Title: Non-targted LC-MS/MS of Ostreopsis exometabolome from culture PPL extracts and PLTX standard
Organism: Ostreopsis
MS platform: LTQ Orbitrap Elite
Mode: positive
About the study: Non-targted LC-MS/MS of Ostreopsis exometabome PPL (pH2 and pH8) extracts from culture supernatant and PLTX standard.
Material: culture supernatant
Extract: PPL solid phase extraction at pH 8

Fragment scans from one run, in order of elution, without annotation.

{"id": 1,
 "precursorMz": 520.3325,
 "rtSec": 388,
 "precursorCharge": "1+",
 "mzs": [89.059,112.112,133.086,326.283,370.273,372.289,388.284,520.326],
 "intensities": [17.2,7.4,10.0,10.0,8.9,26.2,20.7,100.0]}

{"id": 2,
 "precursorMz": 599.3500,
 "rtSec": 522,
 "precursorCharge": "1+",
 "mzs": [598.349,599.350],
 "intensities": [13.3,100.0]}

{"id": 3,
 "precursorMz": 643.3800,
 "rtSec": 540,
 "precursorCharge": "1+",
 "mzs": [552.837,643.377],
 "intensities": [0.7,100.0]}

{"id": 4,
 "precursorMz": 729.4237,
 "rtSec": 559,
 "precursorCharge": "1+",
 "mzs": [729.423],
 "intensities": [100.0]}

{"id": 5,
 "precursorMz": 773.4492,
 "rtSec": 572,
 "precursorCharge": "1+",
 "mzs": [104.107,773.449],
 "intensities": [1.0,100.0]}

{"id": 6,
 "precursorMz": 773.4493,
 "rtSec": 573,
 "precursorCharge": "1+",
 "mzs": [104.107,773.450],
 "intensities": [0.8,100.0]}

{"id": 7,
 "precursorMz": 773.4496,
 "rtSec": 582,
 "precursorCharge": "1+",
 "mzs": [104.107,773.449],
 "intensities": [0.5,100.0]}

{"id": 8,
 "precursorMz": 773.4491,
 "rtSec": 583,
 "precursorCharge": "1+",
 "mzs": [104.107,773.450],
 "intensities": [0.9,100.0]}

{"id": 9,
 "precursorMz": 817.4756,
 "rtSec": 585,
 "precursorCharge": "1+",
 "mzs": [817.475],
 "intensities": [100.0]}

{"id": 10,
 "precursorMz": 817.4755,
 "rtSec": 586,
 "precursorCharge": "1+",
 "mzs": [817.475],
 "intensities": [100.0]}

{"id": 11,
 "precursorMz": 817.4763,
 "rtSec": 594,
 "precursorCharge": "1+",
 "mzs": [817.476],
 "intensities": [100.0]}

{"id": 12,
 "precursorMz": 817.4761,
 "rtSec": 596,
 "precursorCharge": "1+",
 "mzs": [104.107,817.475],
 "intensities": [0.5,100.0]}

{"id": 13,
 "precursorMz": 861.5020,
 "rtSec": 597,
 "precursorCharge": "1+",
 "mzs": [861.502],
 "intensities": [100.0]}

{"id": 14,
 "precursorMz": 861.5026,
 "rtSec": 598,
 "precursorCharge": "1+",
 "mzs": [861.502],
 "intensities": [100.0]}

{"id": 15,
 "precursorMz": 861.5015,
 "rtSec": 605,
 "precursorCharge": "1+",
 "mzs": [216.174,420.241,464.264,861.502],
 "intensities": [0.8,0.9,4.0,100.0]}

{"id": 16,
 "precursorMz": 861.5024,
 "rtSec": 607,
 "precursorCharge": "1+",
 "mzs": [420.235,464.263,861.502],
 "intensities": [1.4,4.6,100.0]}

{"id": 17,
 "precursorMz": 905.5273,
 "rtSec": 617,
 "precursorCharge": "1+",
 "mzs": [905.528],
 "intensities": [100.0]}

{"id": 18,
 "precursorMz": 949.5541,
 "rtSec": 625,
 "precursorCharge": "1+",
 "mzs": [939.982,949.553],
 "intensities": [0.5,100.0]}

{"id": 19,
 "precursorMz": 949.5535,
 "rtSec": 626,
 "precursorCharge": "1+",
 "mzs": [132.166,949.553],
 "intensities": [0.6,100.0]}

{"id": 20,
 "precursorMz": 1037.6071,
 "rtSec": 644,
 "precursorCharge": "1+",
 "mzs": [1037.606],
 "intensities": [100.0]}

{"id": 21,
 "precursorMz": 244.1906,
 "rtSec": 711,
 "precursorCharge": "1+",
 "mzs": [229.101],
 "intensities": [100.0]}

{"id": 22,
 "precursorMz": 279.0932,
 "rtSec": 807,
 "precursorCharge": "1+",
 "mzs": [219.057,220.060,279.093],
 "intensities": [17.3,2.1,100.0]}

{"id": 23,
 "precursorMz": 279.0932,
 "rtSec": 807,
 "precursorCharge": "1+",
 "mzs": [219.057,220.060,279.093],
 "intensities": [16.9,2.0,100.0]}

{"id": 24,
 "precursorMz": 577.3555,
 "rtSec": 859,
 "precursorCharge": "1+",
 "mzs": [505.335,506.338,507.340,577.356],
 "intensities": [100.0,27.1,3.7,55.0]}

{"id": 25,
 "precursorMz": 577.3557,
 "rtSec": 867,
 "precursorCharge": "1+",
 "mzs": [447.292,505.334,506.337,577.355],
 "intensities": [2.2,100.0,21.5,56.7]}

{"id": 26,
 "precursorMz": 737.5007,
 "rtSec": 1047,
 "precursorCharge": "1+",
 "mzs": [731.012,737.501],
 "intensities": [0.5,100.0]}

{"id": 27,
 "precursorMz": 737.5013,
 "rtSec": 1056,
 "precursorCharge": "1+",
 "mzs": [737.500],
 "intensities": [100.0]}

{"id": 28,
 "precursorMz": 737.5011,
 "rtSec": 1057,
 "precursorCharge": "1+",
 "mzs": [737.501],
 "intensities": [100.0]}

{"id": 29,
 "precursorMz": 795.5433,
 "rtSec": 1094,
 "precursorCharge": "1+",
 "mzs": [795.543],
 "intensities": [100.0]}

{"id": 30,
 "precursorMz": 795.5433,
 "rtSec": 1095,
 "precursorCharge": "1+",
 "mzs": [795.542],
 "intensities": [100.0]}

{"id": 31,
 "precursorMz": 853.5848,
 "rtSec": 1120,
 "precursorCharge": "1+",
 "mzs": [853.584],
 "intensities": [100.0]}

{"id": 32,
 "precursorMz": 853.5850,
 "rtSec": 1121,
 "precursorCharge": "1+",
 "mzs": [853.585],
 "intensities": [100.0]}

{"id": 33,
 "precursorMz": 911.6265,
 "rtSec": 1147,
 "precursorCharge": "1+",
 "mzs": [104.108,911.626],
 "intensities": [1.0,100.0]}
